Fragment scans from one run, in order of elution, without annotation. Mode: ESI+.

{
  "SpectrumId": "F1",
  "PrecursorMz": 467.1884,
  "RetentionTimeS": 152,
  "peaks": [[126.0535,88],[135.0498,75],[140.0490,107],[184.7901,103],[209.0781,100],[220.0997,107],[227.0656,105],[243.0883,100],[249.9497,105],[269.1380,75],[269.1674,109],[271.0579,75],[306.1443,79],[338.1052,130],[378.0833,103],[391.1221,86],[423.1433,121],[443.2640,84],[451.4465,100],[462.5371,117],[464.1864,84],[467.1873,1000]]
}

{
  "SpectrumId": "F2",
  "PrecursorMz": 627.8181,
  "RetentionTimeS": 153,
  "peaks": [[110.0742,417],[194.1080,285],[283.1555,265],[295.1101,377],[342.1130,351],[345.3968,292],[381.1815,298],[390.9923,338],[397.0718,298],[412.7083,278],[417.2284,305],[464.6882,351],[465.1259,271],[467.1964,351],[492.1430,278],[585.6371,298],[596.3288,278],[597.1957,292],[613.2051,338],[615.2941,285],[626.1822,377],[627.8181,1000]]
}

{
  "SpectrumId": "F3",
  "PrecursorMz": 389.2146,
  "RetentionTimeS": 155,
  "peaks": [[104.0557,579],[110.0699,489],[147.0488,466],[150.0272,477],[223.1005,603],[224.0587,546],[248.1344,489],[269.1509,603],[314.0712,603],[341.1490,489],[348.9749,500],[349.2686,477],[352.1532,546],[361.1731,489],[362.1382,603],[362.1836,500],[368.2076,500],[371.0388,568],[371.2113,489],[375.2058,579],[387.0003,511],[387.0971,1000]]
}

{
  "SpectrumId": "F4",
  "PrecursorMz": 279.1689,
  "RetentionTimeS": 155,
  "peaks": [[133.0911,593],[149.0270,661],[152.1112,491],[162.0822,576],[166.8495,763],[172.0982,1000],[177.9958,610],[181.0970,729],[188.1188,220],[195.0184,864],[220.2177,237],[223.1005,898],[231.0078,661],[235.0238,644],[243.1998,559],[247.2417,271],[258.1712,424],[277.0669,458]]
}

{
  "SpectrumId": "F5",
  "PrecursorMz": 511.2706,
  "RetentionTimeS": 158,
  "peaks": [[120.0842,348],[140.0230,356],[163.0769,379],[167.0681,333],[224.0796,295],[244.0789,356],[262.1321,288],[282.1415,424],[284.1473,356],[299.0958,341],[301.0919,379],[313.0950,386],[317.1434,303],[327.1191,288],[432.9006,326],[480.2817,485],[481.2199,303],[490.1888,318],[498.9557,424],[499.8500,341],[508.7926,500],[511.2722,1000]]
}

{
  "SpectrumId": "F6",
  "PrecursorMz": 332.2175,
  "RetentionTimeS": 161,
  "peaks": [[132.1030,360],[141.0753,323],[157.0872,354],[173.1285,1000],[190.1085,280],[200.1403,329],[201.1201,534],[211.0770,273],[215.0829,366],[216.0208,360],[220.0436,317],[223.0828,385],[226.9966,354],[234.0547,280],[240.0848,292],[243.0666,360],[255.0949,273],[259.1443,311],[295.1888,273],[295.2229,304],[300.1880,286],[322.1997,323]]
}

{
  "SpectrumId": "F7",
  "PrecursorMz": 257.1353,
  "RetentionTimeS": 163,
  "peaks": [[117.0118,40],[147.1164,118],[149.0951,131],[154.0959,178],[159.0738,57],[159.1165,158],[167.1068,222],[169.1323,138],[171.1128,125],[179.0728,121],[188.0807,155],[197.0779,310],[199.1055,108],[207.0314,128],[216.9932,145],[222.2216,54],[233.0328,138],[236.9927,104],[243.1379,168],[255.1139,54],[257.1362,1000]]
}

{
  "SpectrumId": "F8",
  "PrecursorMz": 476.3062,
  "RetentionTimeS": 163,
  "peaks": [[102.0577,333],[120.0821,347],[133.0865,583],[134.0917,319],[176.1052,333],[177.1128,826],[188.0861,312],[221.1335,382],[265.1761,347],[293.1407,319],[297.1526,479],[312.0818,389],[319.1100,424],[378.1065,403],[394.1544,354],[402.1718,354],[420.2294,361],[426.4491,361],[429.6772,340],[446.0251,403],[459.2764,1000],[476.3008,757]]
}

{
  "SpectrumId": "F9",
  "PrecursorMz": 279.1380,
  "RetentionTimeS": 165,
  "peaks": [[95.0493,435],[99.0405,489],[102.0497,424],[107.0530,684],[145.1030,609],[159.0762,500],[160.9896,424],[189.0671,467],[196.1539,424],[199.0745,456],[199.1026,674],[200.0754,619],[211.0737,1000],[212.1190,717],[218.1200,445],[225.0846,782],[227.1014,445],[249.0820,424],[250.1006,587],[261.1342,435],[263.0996,467],[277.1033,511]]
}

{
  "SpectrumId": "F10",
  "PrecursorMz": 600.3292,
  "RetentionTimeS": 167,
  "peaks": [[145.0166,190],[151.0380,229],[167.0757,314],[177.9772,233],[181.0534,200],[189.0862,352],[214.1265,205],[227.0894,195],[243.1656,190],[249.1109,1000],[251.1212,209],[252.1314,205],[267.1217,286],[319.2128,200],[327.1226,205],[421.1761,195],[421.2047,214],[422.1896,205],[462.3826,238],[465.1382,186],[528.2457,190],[597.0719,219]]
}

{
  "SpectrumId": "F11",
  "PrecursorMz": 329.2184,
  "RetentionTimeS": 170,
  "peaks": [[110.0992,235],[115.0546,275],[136.0020,220],[141.0895,250],[197.1279,225],[217.0487,250],[229.0882,245],[240.0139,290],[241.0849,230],[255.1585,215],[262.2192,230],[267.1632,250],[268.0976,345],[268.2703,280],[281.1030,280],[285.1281,255],[294.1877,290],[295.0793,245],[295.1374,440],[302.0908,260],[327.2087,265],[329.2173,1000]]
}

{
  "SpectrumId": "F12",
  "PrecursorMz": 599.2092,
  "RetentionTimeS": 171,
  "peaks": [[106.0321,294],[123.0574,300],[141.0682,288],[154.0267,265],[167.0646,441],[168.0703,282],[171.1128,265],[204.0784,335],[204.8894,288],[205.0503,329],[251.0899,282],[305.1874,271],[353.2001,294],[385.4672,323],[424.2245,288],[428.8978,329],[443.4440,271],[545.9512,335],[547.1747,265],[555.1124,335],[589.6651,318],[599.2108,1000]]
}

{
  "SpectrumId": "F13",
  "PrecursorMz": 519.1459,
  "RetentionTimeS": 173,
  "peaks": [[141.1107,111],[170.1042,111],[174.0802,106],[176.1263,106],[221.1194,119],[227.0715,123],[237.0877,104],[248.1031,131],[249.1009,121],[265.0951,128],[291.1067,109],[297.1030,104],[325.6667,138],[369.0559,128],[375.1365,116],[412.0736,151],[447.1185,109],[460.7838,116],[489.2289,183],[498.5163,119],[507.5008,128],[519.1423,1000]]
}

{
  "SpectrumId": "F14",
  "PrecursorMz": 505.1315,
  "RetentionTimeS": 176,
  "peaks": [[153.0505,196],[176.1053,124],[191.1473,142],[209.0004,148],[213.1871,154],[250.0819,154],[251.1183,136],[284.1072,121],[295.0144,118],[348.1205,151],[391.7166,124],[398.1511,130],[401.3740,157],[413.1449,142],[425.1146,121],[443.1548,236],[451.2266,121],[457.1047,124],[471.1151,133],[492.7612,181],[503.1616,121],[505.1319,1000]]
}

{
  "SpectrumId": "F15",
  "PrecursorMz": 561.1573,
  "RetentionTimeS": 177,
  "peaks": [[140.0630,280],[153.0527,306],[168.0728,318],[197.0733,306],[203.1015,458],[263.0770,280],[267.1564,306],[271.0577,325],[293.1339,299],[299.0580,293],[307.1513,433],[333.1250,293],[348.0573,299],[365.1780,280],[388.0855,331],[401.1666,280],[402.1677,318],[466.8053,325],[519.1060,287],[535.1383,274],[557.6519,293],[559.1761,1000]]
}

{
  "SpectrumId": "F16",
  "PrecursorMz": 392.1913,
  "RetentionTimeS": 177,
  "peaks": [[137.0592,393],[149.0241,245],[151.0772,224],[166.0972,271],[172.0643,271],[177.0201,230],[177.0927,1000],[179.0754,219],[193.0827,291],[209.0262,240],[219.1028,240],[221.1216,275],[231.1198,250],[237.0785,240],[248.9972,240],[249.1008,224],[249.1354,255],[271.1003,224],[319.0957,245],[345.0823,271],[358.1802,281],[376.1779,224]]
}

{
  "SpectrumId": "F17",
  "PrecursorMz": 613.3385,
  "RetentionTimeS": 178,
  "peaks": [[116.0708,134],[129.1014,160],[176.0973,142],[181.0476,128],[197.0552,125],[221.1134,145],[235.0870,166],[267.1523,196],[284.1574,136],[315.1160,140],[351.0412,172],[356.0629,131],[365.1590,134],[369.2256,190],[410.1609,134],[415.1210,131],[481.0410,136],[564.1702,151],[580.2601,131],[611.1689,131],[611.3214,131],[613.3397,1000]]
}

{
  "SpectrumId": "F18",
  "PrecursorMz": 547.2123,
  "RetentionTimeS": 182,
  "peaks": [[139.0474,158],[173.1257,151],[227.1344,154],[265.1403,175],[267.1599,462],[279.0446,175],[285.1282,1000],[286.1315,294],[293.1337,161],[305.1329,253],[307.1039,164],[321.1480,185],[363.0589,164],[449.7563,233],[455.3573,171],[508.9721,250],[527.5096,195],[530.3106,151],[535.0829,154],[536.5847,178],[545.2783,212],[547.2127,753]]
}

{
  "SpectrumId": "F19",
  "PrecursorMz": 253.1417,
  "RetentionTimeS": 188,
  "peaks": [[135.0821,226],[139.0099,217],[149.0757,217],[149.1437,357],[155.0882,258],[157.0896,199],[160.0517,253],[181.0489,258],[206.0876,222],[208.0870,321],[209.0522,208],[209.0982,208],[211.1049,244],[212.1046,208],[214.0978,208],[217.0883,231],[231.0412,217],[233.1483,213],[234.1552,213],[251.0426,204],[251.1270,480],[253.1405,1000]]
}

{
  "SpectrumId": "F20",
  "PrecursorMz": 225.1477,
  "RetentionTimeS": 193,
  "peaks": [[108.9370,238],[113.9599,306],[123.0793,199],[133.0244,233],[137.0901,199],[139.1201,301],[140.0794,228],[141.9534,180],[149.0964,194],[156.0710,228],[165.1279,184],[173.0916,277],[173.1282,214],[185.9876,199],[191.1084,262],[193.1164,209],[203.1269,228],[205.0659,252],[207.1385,1000],[209.1210,243],[223.0826,209],[225.1480,315]]
}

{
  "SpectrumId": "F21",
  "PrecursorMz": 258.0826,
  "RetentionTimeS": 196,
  "peaks": [[107.0510,754],[108.0934,702],[136.8201,298],[174.9557,333],[194.9935,754],[200.0811,737],[203.1045,526],[205.1801,649],[215.1939,596],[215.7781,298],[223.1007,509],[224.0499,772],[235.9431,807],[237.0265,1000],[239.1346,877],[243.1007,614]]
}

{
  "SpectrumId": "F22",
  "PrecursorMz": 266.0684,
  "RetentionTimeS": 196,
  "peaks": [[113.0569,516],[137.0577,758],[139.0499,597],[149.1024,677],[155.1055,839],[157.0523,677],[157.8213,484],[166.0281,661],[184.9877,597],[190.7731,403],[193.1194,371],[207.0601,742],[207.0974,677],[209.1213,1000],[209.1559,710],[216.0384,323],[217.7471,677],[223.0918,597],[228.0593,1000],[232.9843,613],[260.8354,661],[264.1278,436]]
}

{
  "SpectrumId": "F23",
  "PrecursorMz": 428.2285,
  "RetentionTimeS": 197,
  "peaks": [[99.9795,375],[153.0564,442],[229.1002,392],[231.1379,433],[232.1313,467],[275.8855,542],[285.1781,467],[323.0931,417],[388.1404,367],[394.1859,417],[396.2352,467],[399.4106,558],[416.4155,558],[417.2258,375],[417.7353,567],[418.2345,392],[418.9737,358],[425.7355,492],[426.2523,492],[426.4572,433],[426.7244,450],[428.2266,1000]]
}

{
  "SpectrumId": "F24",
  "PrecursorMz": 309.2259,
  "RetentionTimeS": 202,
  "peaks": [[117.0950,628],[131.0853,487],[143.0725,667],[170.8604,590],[175.1339,603],[192.9756,500],[195.1018,692],[205.1031,526],[209.1183,539],[209.1586,539],[213.1057,539],[214.1703,667],[245.1839,500],[249.1385,500],[265.1048,577],[266.0193,577],[268.0909,1000],[272.8628,500],[291.2051,590],[307.1130,513],[307.1633,744],[309.2282,500]]
}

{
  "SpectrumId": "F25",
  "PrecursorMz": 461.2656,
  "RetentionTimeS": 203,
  "peaks": [[78.9632,424],[133.1013,500],[177.1102,678],[201.9319,415],[203.1413,432],[204.0442,407],[207.1574,441],[254.1231,407],[254.1517,534],[276.1501,441],[283.0816,407],[293.0828,424],[341.0866,424],[386.2490,415],[388.2384,525],[425.2622,424],[428.1233,424],[428.4857,449],[434.2599,415],[451.2730,415],[459.2941,441],[461.2724,1000]]
}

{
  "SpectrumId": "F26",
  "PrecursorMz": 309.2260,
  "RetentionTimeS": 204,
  "peaks": [[147.1188,550],[166.1228,362],[171.1153,475],[181.1211,425],[197.0859,413],[202.0592,488],[204.1750,425],[213.1289,388],[214.1004,550],[217.0867,700],[219.1146,388],[233.1786,525],[235.1336,400],[247.1260,650],[247.1666,912],[255.1552,463],[262.0580,450],[269.0236,450],[274.3275,525],[290.1329,575],[307.1345,1000],[307.1862,650]]
}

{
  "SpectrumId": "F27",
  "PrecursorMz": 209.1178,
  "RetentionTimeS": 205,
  "peaks": [[100.9549,297],[107.0880,280],[111.0492,339],[121.0873,322],[123.0507,415],[133.0984,373],[138.0589,288],[164.8403,85],[166.0562,390],[167.0321,271],[175.1504,280],[181.0890,390],[182.1000,356],[191.0150,339],[191.1525,381],[192.1127,432],[193.1622,1000]]
}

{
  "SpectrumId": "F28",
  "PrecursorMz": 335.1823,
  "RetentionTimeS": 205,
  "peaks": [[123.0816,186],[149.0829,195],[151.0674,221],[152.1185,195],[163.0413,143],[165.0984,216],[168.9692,143],[183.1031,147],[192.0781,177],[221.0758,160],[227.9479,173],[235.0512,139],[238.9513,156],[275.1126,156],[277.1139,229],[279.1178,199],[299.1491,229],[300.8640,173],[301.1747,177],[319.1632,139],[333.1704,251],[335.1812,1000]]
}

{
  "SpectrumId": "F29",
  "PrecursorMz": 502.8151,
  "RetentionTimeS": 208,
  "peaks": [[215.1295,292],[234.9171,310],[247.1010,292],[252.1790,333],[265.1534,327],[272.1926,470],[288.0993,280],[309.1566,292],[367.6885,310],[400.1429,411],[407.2361,298],[413.1326,274],[425.2007,565],[460.1646,286],[478.1385,274],[483.7597,310],[485.3192,286],[494.5518,345],[495.8006,345],[501.2749,1000],[501.3120,322],[502.8165,714]]
}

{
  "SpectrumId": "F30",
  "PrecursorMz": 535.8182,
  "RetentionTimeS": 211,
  "peaks": [[133.0881,573],[163.0770,549],[172.9975,634],[224.1243,573],[243.1467,683],[272.1992,1000],[273.1653,561],[273.2097,817],[287.1847,610],[291.0252,573],[324.0992,622],[331.0904,768],[421.0579,598],[474.1304,573],[480.0463,573],[497.2506,622],[517.2532,598],[527.8070,817],[532.7261,890],[533.8409,659],[533.9374,683],[534.2675,805]]
}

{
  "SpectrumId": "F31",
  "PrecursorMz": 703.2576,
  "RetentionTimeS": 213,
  "peaks": [[129.1060,423],[135.0821,441],[151.0395,604],[172.8745,478],[181.0514,1000],[182.0478,604],[240.1618,478],[263.1740,423],[293.0487,414],[343.0971,811],[349.6668,541],[369.1056,423],[435.1894,423],[469.2853,549],[500.4911,406],[592.1855,522],[594.5027,532],[653.2094,441],[691.8240,441],[696.0914,469],[697.5097,595],[699.2347,522]]
}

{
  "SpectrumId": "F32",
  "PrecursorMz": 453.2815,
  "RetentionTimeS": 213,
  "peaks": [[137.0585,178],[151.0723,186],[173.0996,211],[193.1166,198],[205.0632,198],[223.0739,186],[225.1056,178],[233.1574,165],[249.1466,244],[279.0913,165],[281.1897,178],[305.0901,174],[337.0850,169],[391.2361,215],[397.1985,182],[411.0804,194],[435.2787,215],[446.2563,198],[450.9265,174],[451.2432,649],[451.2677,740],[453.2788,1000]]
}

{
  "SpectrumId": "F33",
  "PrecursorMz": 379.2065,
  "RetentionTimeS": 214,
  "peaks": [[107.0798,273],[113.8730,407],[174.0461,367],[227.0565,333],[231.0986,307],[248.1188,307],[263.1172,347],[279.0876,327],[279.2010,287],[290.2139,367],[305.1388,307],[306.0781,313],[309.1811,280],[315.2539,320],[319.1455,327],[357.1152,333],[359.1722,340],[366.1332,320],[370.1616,393],[377.1678,333],[377.1968,473],[379.2055,1000]]
}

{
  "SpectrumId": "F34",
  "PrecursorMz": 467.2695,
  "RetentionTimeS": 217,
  "peaks": [[107.0798,532],[131.0475,413],[165.0498,440],[171.1023,514],[173.0838,450],[174.0722,459],[209.0578,459],[249.0850,431],[308.1717,440],[315.0911,771],[331.1772,486],[349.1830,477],[351.1753,459],[351.2126,514],[353.1995,450],[373.1731,422],[381.1306,560],[405.3185,459],[433.2566,431],[449.2546,486],[465.2405,1000],[465.2736,780]]
}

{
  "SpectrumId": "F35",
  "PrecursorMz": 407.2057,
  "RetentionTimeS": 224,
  "peaks": [[137.0609,174],[143.0844,148],[181.0515,134],[184.7927,134],[197.0608,144],[203.0419,151],[207.1430,161],[233.1178,141],[251.1226,228],[252.1252,144],[260.0997,158],[267.0947,211],[279.7365,178],[317.1966,161],[337.1945,164],[345.1044,138],[347.1852,144],[361.1428,154],[378.3192,151],[391.2556,158],[392.1103,161],[407.2036,1000]]
}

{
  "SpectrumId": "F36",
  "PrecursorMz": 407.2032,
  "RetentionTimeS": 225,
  "peaks": [[78.9632,251],[134.0571,207],[170.8577,207],[192.0864,281],[225.0787,197],[234.1186,222],[253.1287,232],[271.1135,187],[275.1258,236],[275.7071,197],[286.0425,197],[293.1373,232],[335.2131,202],[347.1111,192],[348.1005,271],[365.2398,222],[387.1334,207],[389.2476,241],[405.0543,192],[405.1798,281],[405.2238,566],[407.2063,1000]]
}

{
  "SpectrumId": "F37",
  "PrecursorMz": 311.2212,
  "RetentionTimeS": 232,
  "peaks": [[81.0905,378],[86.9321,433],[121.1025,409],[124.0106,488],[133.0359,512],[141.0704,346],[141.0870,346],[146.0970,394],[153.0846,362],[156.8925,386],[165.1393,346],[174.1431,409],[177.0518,441],[193.0805,339],[207.1401,339],[233.1633,378],[245.1183,504],[253.1119,370],[275.1970,1000],[281.1794,362],[293.2124,614],[295.1952,331]]
}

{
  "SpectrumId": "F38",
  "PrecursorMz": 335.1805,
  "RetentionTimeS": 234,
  "peaks": [[95.0822,151],[124.0461,165],[127.0855,168],[129.8305,179],[143.0867,172],[168.0753,193],[174.9977,207],[189.0151,211],[199.0913,158],[207.1487,179],[210.9207,211],[245.0031,175],[272.8791,154],[274.1956,168],[279.8130,165],[287.0800,214],[296.0130,161],[300.2049,151],[312.1026,140],[333.1629,246],[333.2120,147],[335.1807,1000]]
}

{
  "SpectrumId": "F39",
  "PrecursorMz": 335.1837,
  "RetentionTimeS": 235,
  "peaks": [[123.0860,64],[137.0924,51],[139.0379,56],[160.0163,56],[167.0649,64],[167.1117,51],[179.0380,50],[194.9765,51],[209.0692,51],[214.8988,60],[215.1449,51],[251.1811,56],[258.8910,67],[260.0097,62],[272.2022,65],[273.2177,67],[274.1791,62],[291.0826,59],[297.0513,74],[317.0537,63],[333.1649,134],[335.1812,1000]]
}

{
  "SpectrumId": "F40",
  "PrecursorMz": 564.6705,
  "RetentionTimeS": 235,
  "peaks": [[111.0680,515],[168.1114,743],[188.0996,564],[226.1396,535],[236.1293,545],[243.1510,881],[256.1573,525],[279.8329,545],[287.1775,584],[296.0883,525],[323.0572,564],[323.0935,792],[353.2147,554],[356.1227,505],[367.1122,594],[387.1449,941],[490.7438,564],[525.6827,584],[561.4504,584],[562.3433,930],[562.7101,644],[564.6712,1000]]
}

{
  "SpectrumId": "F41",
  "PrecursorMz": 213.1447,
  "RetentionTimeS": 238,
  "peaks": [[88.9120,123],[98.9494,251],[107.0839,339],[125.1078,199],[135.1197,339],[154.1254,216],[175.1082,58],[175.1503,322],[176.1605,164],[193.1496,211],[194.1494,64],[197.1138,211],[204.1237,99],[211.1260,211],[211.1645,263],[213.1446,1000]]
}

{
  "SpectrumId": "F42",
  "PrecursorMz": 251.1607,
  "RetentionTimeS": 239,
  "peaks": [[81.0189,97],[90.9711,86],[115.9593,56],[121.0238,74],[129.9711,55],[149.0975,62],[151.1139,67],[165.1291,60],[169.1245,92],[173.0995,111],[177.0519,49],[191.0342,63],[201.0815,93],[207.0313,85],[209.9075,60],[219.0173,69],[220.1025,118],[233.0983,63],[233.1478,99],[242.1117,51],[249.1416,213],[251.1619,1000]]
}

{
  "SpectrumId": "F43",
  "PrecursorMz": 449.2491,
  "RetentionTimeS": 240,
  "peaks": [[120.0624,215],[191.0617,241],[206.0703,210],[223.0946,246],[277.1993,226],[293.2122,205],[303.0668,282],[307.1478,205],[335.1839,297],[367.0857,354],[367.1848,251],[374.1811,272],[381.2511,205],[386.2489,226],[393.1869,205],[413.1649,205],[424.8846,236],[429.2233,215],[431.2302,256],[432.2519,231],[434.2473,210],[449.2494,1000]]
}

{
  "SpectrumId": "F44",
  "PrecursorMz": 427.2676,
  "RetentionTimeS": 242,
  "peaks": [[108.0539,190],[125.0899,202],[149.1338,182],[197.0466,186],[223.0973,170],[225.1082,182],[235.2157,174],[277.1361,198],[309.1072,233],[326.1261,178],[336.1570,182],[358.1910,178],[384.1955,178],[387.1917,261],[394.2684,206],[394.7625,194],[395.1382,178],[407.3720,217],[417.1544,186],[425.2406,292],[425.2835,328],[427.2656,1000]]
}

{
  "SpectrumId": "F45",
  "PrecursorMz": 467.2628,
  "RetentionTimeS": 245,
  "peaks": [[129.0923,178],[167.0707,129],[212.1364,146],[213.0475,155],[245.1403,159],[251.1245,214],[261.1170,236],[265.1793,184],[291.0896,149],[308.1147,146],[351.0561,168],[353.2221,165],[387.8698,194],[396.1877,162],[412.1300,133],[425.1349,142],[447.2951,136],[452.7410,149],[457.2193,223],[464.2346,256],[465.2656,259],[467.2604,1000]]
}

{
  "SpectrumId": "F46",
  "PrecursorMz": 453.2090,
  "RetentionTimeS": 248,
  "peaks": [[123.0418,338],[133.0887,669],[146.0922,419],[166.0894,338],[168.1037,404],[177.1127,368],[235.1030,338],[242.0590,382],[261.1116,397],[266.1490,463],[311.1751,375],[335.1843,360],[338.1158,375],[343.9222,375],[351.1417,346],[409.1174,397],[425.2537,507],[431.1672,346],[450.2963,566],[451.1078,412],[451.2684,1000],[453.2105,831]]
}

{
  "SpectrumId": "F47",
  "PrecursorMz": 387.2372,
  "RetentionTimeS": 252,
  "peaks": [[119.0896,548],[133.0359,461],[152.0522,558],[197.0914,423],[199.0632,423],[205.0915,461],[239.0370,529],[245.0552,461],[288.1633,375],[289.0524,471],[307.0709,558],[308.2996,433],[329.1809,490],[329.2243,433],[339.1155,817],[349.1977,414],[369.1349,875],[371.1804,596],[375.4330,452],[385.1387,452],[385.2722,442],[387.2368,1000]]
}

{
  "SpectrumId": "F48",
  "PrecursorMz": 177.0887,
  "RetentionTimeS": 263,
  "peaks": [[117.9545,246],[119.0919,365],[131.0010,365],[137.0950,349],[145.0863,381],[146.1141,294],[151.0797,286],[158.1146,1000],[175.1084,302],[177.0885,349]]
}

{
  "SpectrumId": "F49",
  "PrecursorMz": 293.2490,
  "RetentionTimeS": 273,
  "peaks": [[142.1219,540],[160.1351,1000],[166.0997,402],[190.0068,621],[196.8987,529],[226.0619,483],[227.1434,758],[231.1257,437],[235.1335,540],[239.7625,57],[247.1384,678],[273.2199,448],[274.2319,575],[276.0871,575],[276.3451,172],[277.1761,483],[277.2125,437]]
}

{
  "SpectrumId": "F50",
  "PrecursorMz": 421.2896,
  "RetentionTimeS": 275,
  "peaks": [[107.0468,406],[119.0896,258],[120.8902,297],[123.0749,305],[145.0621,406],[213.1346,281],[214.1410,305],[237.1457,352],[245.9852,328],[284.1371,508],[315.0486,250],[341.1304,305],[361.2107,281],[363.1346,336],[380.2141,320],[401.1822,367],[402.7023,375],[419.0509,312],[419.2057,461],[419.2445,852],[419.2857,586],[421.2848,1000]]
}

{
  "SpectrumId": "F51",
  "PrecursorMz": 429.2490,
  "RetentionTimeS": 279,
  "peaks": [[155.0780,760],[165.0522,560],[167.0911,533],[171.1048,626],[177.1258,626],[213.1141,680],[235.0205,787],[241.1432,547],[292.1326,653],[307.2033,880],[344.9451,507],[373.2651,693],[376.0887,626],[387.6853,520],[395.2585,493],[409.3346,493],[410.3015,493],[414.2493,600],[426.2390,613],[427.2006,507],[427.2657,707],[427.2763,1000]]
}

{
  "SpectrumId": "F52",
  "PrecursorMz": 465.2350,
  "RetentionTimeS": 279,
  "peaks": [[103.0491,397],[136.0760,336],[147.1187,301],[165.0164,356],[192.0945,343],[223.0111,247],[223.1330,308],[228.1400,349],[242.1394,260],[245.1357,281],[283.0043,253],[284.1504,301],[321.1676,308],[365.1319,281],[365.2726,281],[385.2597,308],[429.2661,294],[460.1896,288],[463.2213,370],[463.2408,301],[463.2707,596],[465.2411,1000]]
}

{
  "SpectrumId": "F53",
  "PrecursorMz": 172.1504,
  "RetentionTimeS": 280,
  "peaks": [[106.0279,44],[111.0743,102],[113.0207,190],[119.0157,193],[125.1055,81],[128.1110,149],[129.0900,163],[130.0096,119],[130.0618,156],[155.1103,132],[155.9690,136],[156.1381,78],[158.0937,132],[172.1538,1000]]
}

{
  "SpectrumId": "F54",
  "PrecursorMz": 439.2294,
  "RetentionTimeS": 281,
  "peaks": [[141.0940,252],[143.0843,190],[146.9956,181],[148.1173,230],[217.0924,177],[275.1157,190],[289.1708,217],[296.1876,296],[308.1563,221],[321.1713,230],[330.2903,173],[369.2887,248],[380.9284,212],[381.1498,199],[395.2175,186],[410.2250,283],[428.9344,181],[436.2773,181],[437.2395,186],[437.2684,217],[437.3171,177],[439.2281,1000]]
}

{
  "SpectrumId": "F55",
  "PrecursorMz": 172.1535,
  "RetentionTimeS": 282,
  "peaks": [[111.0051,459],[123.9042,424],[128.1083,141],[128.9830,1000],[130.0051,482],[132.0061,447],[142.1289,482],[156.0361,565],[157.1001,235],[170.0158,318]]
}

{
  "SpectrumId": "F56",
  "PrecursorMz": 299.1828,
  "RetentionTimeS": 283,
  "peaks": [[103.1077,121],[122.0592,121],[139.1036,80],[143.0533,96],[161.1005,100],[164.0337,57],[181.1584,96],[184.0142,102],[217.1979,82],[221.1871,125],[240.2343,132],[243.8393,48],[255.2502,107],[257.0083,68],[257.2444,61],[257.2732,105],[258.1844,55],[258.2381,84],[267.0684,77],[268.1362,87],[297.1266,80],[299.1848,1000]]
}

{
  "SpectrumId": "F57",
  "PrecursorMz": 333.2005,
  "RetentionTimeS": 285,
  "peaks": [[136.0947,1000],[161.0551,623],[187.0775,705],[193.0611,918],[195.0973,656],[227.1613,574],[228.0740,738],[272.1990,639],[273.9946,590],[275.2082,590],[295.2328,672],[297.2400,836],[298.1980,983],[299.1301,590],[301.0986,590],[313.2040,623],[317.2213,738],[331.1119,787],[331.1872,836],[331.2442,705],[331.6626,967],[333.2020,672]]
}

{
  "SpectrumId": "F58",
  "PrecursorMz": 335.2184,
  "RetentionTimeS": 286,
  "peaks": [[103.8974,177],[137.0948,144],[155.1104,121],[167.1080,127],[177.0201,177],[223.0559,154],[223.0946,118],[227.0654,98],[236.9926,154],[240.2388,118],[258.1104,111],[271.2051,134],[274.0079,98],[275.1588,85],[279.1510,150],[303.6838,167],[305.1630,154],[314.2334,121],[318.2146,101],[333.1612,108],[333.2738,141],[335.2209,1000]]
}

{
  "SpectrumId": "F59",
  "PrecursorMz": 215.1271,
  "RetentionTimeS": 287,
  "peaks": [[106.0485,451],[117.9738,765],[125.0989,843],[131.0031,726],[141.1272,745],[142.0815,980],[143.0391,667],[171.1361,902],[174.9818,529],[176.0971,1000],[213.1404,902]]
}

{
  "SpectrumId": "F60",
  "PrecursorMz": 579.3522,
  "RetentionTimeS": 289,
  "peaks": [[107.0818,306],[111.0723,451],[125.0989,430],[127.1102,312],[166.0536,333],[167.0989,340],[168.1140,340],[177.1101,403],[199.1250,368],[249.1510,340],[250.1981,486],[287.2824,306],[434.2556,368],[445.2644,361],[481.8705,458],[499.2850,347],[503.1656,382],[515.6204,326],[517.2983,312],[536.0961,306],[575.3233,326],[577.3416,1000]]
}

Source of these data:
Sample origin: Homo sapiens
Mass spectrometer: maXis
Clinical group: healthy
Material: skin swab
Extract: ethanol-water (1:1)
Method: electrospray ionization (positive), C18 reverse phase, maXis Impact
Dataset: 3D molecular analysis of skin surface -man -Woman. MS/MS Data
